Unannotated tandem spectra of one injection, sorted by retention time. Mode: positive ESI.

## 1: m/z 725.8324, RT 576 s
strong (>30%): 725.836
medium (5-30%): 337.104 380.245 389.249 447.291 467.309 496.329 505.330 679.456 722.479 722.976 723.483
weak (<5%): 175.133 409.265

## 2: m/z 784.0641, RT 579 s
strong (>30%): 117.092 175.133 184.072 389.247 447.293 505.336 563.375 621.417
medium (5-30%): 157.104 186.123 233.176 622.422 679.465 737.504

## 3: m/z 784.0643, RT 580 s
strong (>30%): 117.091 175.132 184.073 389.251 447.292 505.335 563.378 621.418
medium (5-30%): 99.080 157.103 157.122 233.174 679.462 737.505

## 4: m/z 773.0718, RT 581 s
strong (>30%): 99.081 115.076 117.091 157.105 175.132 233.174 331.210 389.249 447.292 505.333 563.377 621.416 679.461 737.502

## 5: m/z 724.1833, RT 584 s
strong (>30%): 157.103 313.196 337.110 389.255 409.266 438.289 447.289 467.308 496.331 496.836 554.869 563.377 621.408 679.455

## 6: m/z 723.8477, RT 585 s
strong (>30%): 117.092 157.105 175.133 186.125 337.104 351.221 365.133 408.265 409.269 438.284 447.282 467.311 467.815 679.467

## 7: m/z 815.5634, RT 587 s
strong (>30%): 815.562
medium (5-30%): 505.337
weak (<5%): 117.092 157.104 175.133 186.126 233.174 337.105 389.252 447.292 563.375 621.412 679.457 737.509

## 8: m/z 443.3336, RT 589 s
strong (>30%): 443.336
medium (5-30%): 315.092 333.107 389.168
weak (<5%): 179.069 440.509 441.322

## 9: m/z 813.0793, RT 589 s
strong (>30%): 117.091 157.104 175.132 186.123 233.173 389.247 447.291 505.337 563.374 564.381 621.417 622.418 679.460 737.500

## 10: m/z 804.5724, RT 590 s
strong (>30%): 99.081 117.091 157.121 175.132 186.123 233.174 331.211 389.252 447.293 505.335 563.380 621.418 679.462 737.507

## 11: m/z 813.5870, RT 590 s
strong (>30%): 117.090 157.104 157.122 175.132 186.124 233.174 389.251 447.294 505.336 563.379 621.419 679.465 737.503 795.539

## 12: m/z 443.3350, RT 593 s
strong (>30%): 443.333
medium (5-30%): 179.069 333.105 389.167 440.510

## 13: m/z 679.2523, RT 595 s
strong (>30%): 337.105 365.135
medium (5-30%): 338.107 366.139
weak (<5%): 367.140

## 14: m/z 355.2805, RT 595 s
strong (>30%): 355.280
weak (<5%): 105.034

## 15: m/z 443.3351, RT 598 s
strong (>30%): 443.334
weak (<5%): 315.094 333.109 389.171

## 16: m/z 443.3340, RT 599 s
strong (>30%): 443.335
medium (5-30%): 389.170
weak (<5%): 315.096 333.110 440.513

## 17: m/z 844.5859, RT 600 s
strong (>30%): 844.584
medium (5-30%): 117.091 175.133 186.124 447.295 505.333 621.414
weak (<5%): 157.104 331.212 337.103 389.251 563.382 679.469 737.509

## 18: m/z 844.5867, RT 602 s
strong (>30%): 844.584
medium (5-30%): 175.133 389.250 447.295 505.332 563.377 621.418
weak (<5%): 117.092 157.121 186.124 331.209 337.106 679.458 737.503

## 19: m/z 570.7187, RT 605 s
strong (>30%): 570.718
medium (5-30%): 174.073 203.090 232.116 249.061 307.103
weak (<5%): 209.031 305.090 313.202 389.253 447.290 505.334 539.272 563.372

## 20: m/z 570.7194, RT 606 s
strong (>30%): 570.720
medium (5-30%): 155.079 174.072 203.093 204.092 232.113 249.066 337.104 365.139 505.340 563.381
weak (<5%): 209.031 331.213 481.227

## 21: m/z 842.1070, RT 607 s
strong (>30%): 117.089 157.125 175.133 186.122 215.145 233.176 337.107 389.254 447.291 505.338 563.373 621.417 679.463 795.547

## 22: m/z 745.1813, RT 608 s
strong (>30%): 745.181
medium (5-30%): 117.091 337.107 409.268 438.289 447.294 467.313 467.816 496.331 496.841 505.334 525.351 621.425 737.498

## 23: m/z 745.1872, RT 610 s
strong (>30%): 745.182
medium (5-30%): 337.103 380.246 389.253 409.269 438.288 447.290 467.312 467.808 496.333 505.336 525.348 679.464 737.499

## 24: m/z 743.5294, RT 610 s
strong (>30%): 117.091 337.103 380.252 389.250 438.287 447.285 467.309 496.331 505.332 525.351 554.377 563.377 621.414 737.506

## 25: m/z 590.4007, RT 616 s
strong (>30%): 590.401
medium (5-30%): 447.289
weak (<5%): 174.072 203.093 232.115 247.047 249.063 307.108 331.209 380.245 389.250 390.256 505.338 563.379

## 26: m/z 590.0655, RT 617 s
strong (>30%): 590.068
medium (5-30%): 232.113 389.250
weak (<5%): 155.079 174.072 203.090 249.063 307.106 409.268 438.286 447.292 496.334 505.339 563.382

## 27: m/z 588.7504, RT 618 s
strong (>30%): 117.092 155.080 174.072 203.094 389.253 447.299 505.333
medium (5-30%): 175.132 232.112 249.061 261.133 262.132 438.286 563.378

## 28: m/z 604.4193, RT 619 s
strong (>30%): 604.420
medium (5-30%): 89.061 133.086
weak (<5%): 85.101 144.078 166.092 174.068 177.115 188.104 210.115 221.142 365.131 569.310

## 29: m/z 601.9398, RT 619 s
strong (>30%): 89.061 133.085 144.077 166.091 177.110
medium (5-30%): 155.100 188.104 210.117 221.136 232.112 365.133 569.305

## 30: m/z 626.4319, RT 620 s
strong (>30%): 623.032 624.034
medium (5-30%): 541.008 626.432
weak (<5%): 177.112 477.996 478.991 540.004 542.009 559.016 622.034 622.882 622.923

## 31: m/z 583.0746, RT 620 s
strong (>30%): 89.061 117.090 133.085 144.076 166.090 174.073 177.113 389.247 409.267 438.285 447.292 505.329 525.282 563.369

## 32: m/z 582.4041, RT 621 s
strong (>30%): 582.405
weak (<5%): 89.060 117.092 133.086 144.078 177.112 313.197 377.212 389.248 409.261 447.297 467.305 505.344 563.370

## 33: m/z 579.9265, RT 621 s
strong (>30%): 89.061 117.091 133.085 166.089 177.113 447.296 569.320
medium (5-30%): 144.074 380.251 389.251 467.814 505.332 576.416 577.414

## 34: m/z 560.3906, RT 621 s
strong (>30%): 560.391
weak (<5%): 89.059 133.084 144.077 166.090 177.111 337.103 421.246 525.282

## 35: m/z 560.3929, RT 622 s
strong (>30%): 560.390
weak (<5%): 89.061 133.085 144.076 166.091 177.113 188.106 337.102 377.205

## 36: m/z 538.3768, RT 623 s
strong (>30%): 336.802 381.798 426.797 538.380
medium (5-30%): 133.087 318.791 337.809 354.813 363.788 408.786 444.807 453.789 471.795 489.802

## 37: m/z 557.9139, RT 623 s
strong (>30%): 89.059 133.087 144.080 177.113 525.289

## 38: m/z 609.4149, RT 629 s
strong (>30%): 609.415
medium (5-30%): 174.072 447.292 563.376
weak (<5%): 175.132 186.124 203.093 232.111 261.134 307.104 389.254 448.293 467.310 505.332

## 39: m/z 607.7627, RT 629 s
strong (>30%): 117.092 155.076 174.072 203.091 232.112 380.248 389.251 409.268 438.289 447.294 467.310 496.329 505.332 563.379

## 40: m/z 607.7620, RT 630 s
strong (>30%): 117.091 174.072 175.133 203.093 204.090 232.114 233.176 313.201 380.248 389.249 409.267 447.292 505.338 563.379

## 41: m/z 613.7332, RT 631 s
strong (>30%): 610.085 610.416 610.752
medium (5-30%): 174.071 209.031 247.046 249.061 365.148 389.250 423.189 505.333 539.271 597.314 609.755

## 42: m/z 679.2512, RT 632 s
strong (>30%): 337.103 365.135
medium (5-30%): 338.106 366.140
weak (<5%): 339.108 367.137

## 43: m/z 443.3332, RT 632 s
strong (>30%): 443.335
medium (5-30%): 179.067 389.168
weak (<5%): 315.097 333.102 333.802 441.325

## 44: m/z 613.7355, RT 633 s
strong (>30%): 610.081 610.418 610.748
medium (5-30%): 155.082 174.073 232.115 249.057 251.059 307.099 365.146 423.189 505.331 563.376 611.080

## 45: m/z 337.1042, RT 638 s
strong (>30%): 337.104
medium (5-30%): 133.975 335.181

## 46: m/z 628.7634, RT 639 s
strong (>30%): 628.761
medium (5-30%): 174.072 175.132 380.249 389.251 447.295 505.334 563.374 621.423
weak (<5%): 117.091 409.267 467.307 496.331 622.417

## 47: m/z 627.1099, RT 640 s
strong (>30%): 117.091 232.110 380.245 389.249 409.265 438.284 447.294 467.310 505.334 563.375 621.418 624.034
medium (5-30%): 174.073 496.333

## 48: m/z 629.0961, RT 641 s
strong (>30%): 629.096
medium (5-30%): 117.092 389.252 447.296 505.332 563.377 621.417
weak (<5%): 186.125 313.197 380.246 409.267 438.288 467.311 496.328

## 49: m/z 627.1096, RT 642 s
strong (>30%): 117.090 175.133 371.245 380.247 389.251 409.269 438.288 447.294 467.308 496.332 505.337 563.377 621.417 624.034

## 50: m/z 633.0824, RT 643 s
strong (>30%): 629.428 629.767 630.097
medium (5-30%): 174.069 203.091 209.030 232.115 249.062 251.054 307.104 423.189 505.334 629.096 630.431

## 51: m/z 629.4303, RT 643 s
strong (>30%): 629.430
medium (5-30%): 174.071 175.133 313.197 380.246 389.248 409.269 438.288 447.291 467.310 496.333 505.333 563.376 621.417

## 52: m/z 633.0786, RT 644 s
strong (>30%): 629.428 629.763 630.100
medium (5-30%): 174.071 232.114 247.050 249.060 261.132 307.104 447.292 505.334 563.374 621.414 629.100

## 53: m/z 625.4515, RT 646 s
strong (>30%): 622.029
medium (5-30%): 540.007 623.032
weak (<5%): 389.251 393.971 447.291 475.991 477.989 505.334 558.016 563.378

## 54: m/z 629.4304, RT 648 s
strong (>30%): 629.429
medium (5-30%): 232.113 313.200 331.208 351.228 380.242 389.249 409.267 438.285 447.295 467.311 505.334 563.377 621.420

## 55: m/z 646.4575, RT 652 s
strong (>30%): 337.105 447.291 505.337 563.376 621.418
medium (5-30%): 115.076 117.090 233.173 380.242 389.250 409.269 438.288 496.330 622.424

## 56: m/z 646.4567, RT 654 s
strong (>30%): 115.077 117.091 175.133 331.211 337.104 380.247 389.249 438.290 447.291 467.308 496.333 505.339 563.376 621.419

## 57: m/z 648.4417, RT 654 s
strong (>30%): 337.104 648.445
medium (5-30%): 117.091 338.109 380.245 389.250 409.268 438.294 447.293 467.308 496.327 505.335 563.378 621.419

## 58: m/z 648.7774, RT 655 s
strong (>30%): 337.104 648.778
medium (5-30%): 175.133 338.111 380.247 389.252 409.270 438.289 447.294 467.310 496.330 505.331 563.374 621.421

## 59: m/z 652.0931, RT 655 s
strong (>30%): 337.105 648.444 648.779 649.111
medium (5-30%): 174.070 203.093 232.113 338.108 563.375 648.108 649.444
weak (<5%): 249.059 307.099 505.335

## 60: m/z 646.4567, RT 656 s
strong (>30%): 117.091 175.132 337.104 380.245 389.251 409.263 438.286 438.793 447.294 467.311 496.330 505.336 563.380 621.419

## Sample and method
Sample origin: Homo sapiens
MS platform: maXis
Preparation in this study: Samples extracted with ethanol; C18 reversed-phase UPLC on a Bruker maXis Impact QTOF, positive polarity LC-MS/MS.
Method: C18 RP-UPLC maXis Impact positive mode
Material: oral cavity swab
Clinical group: healthy late preterm infant
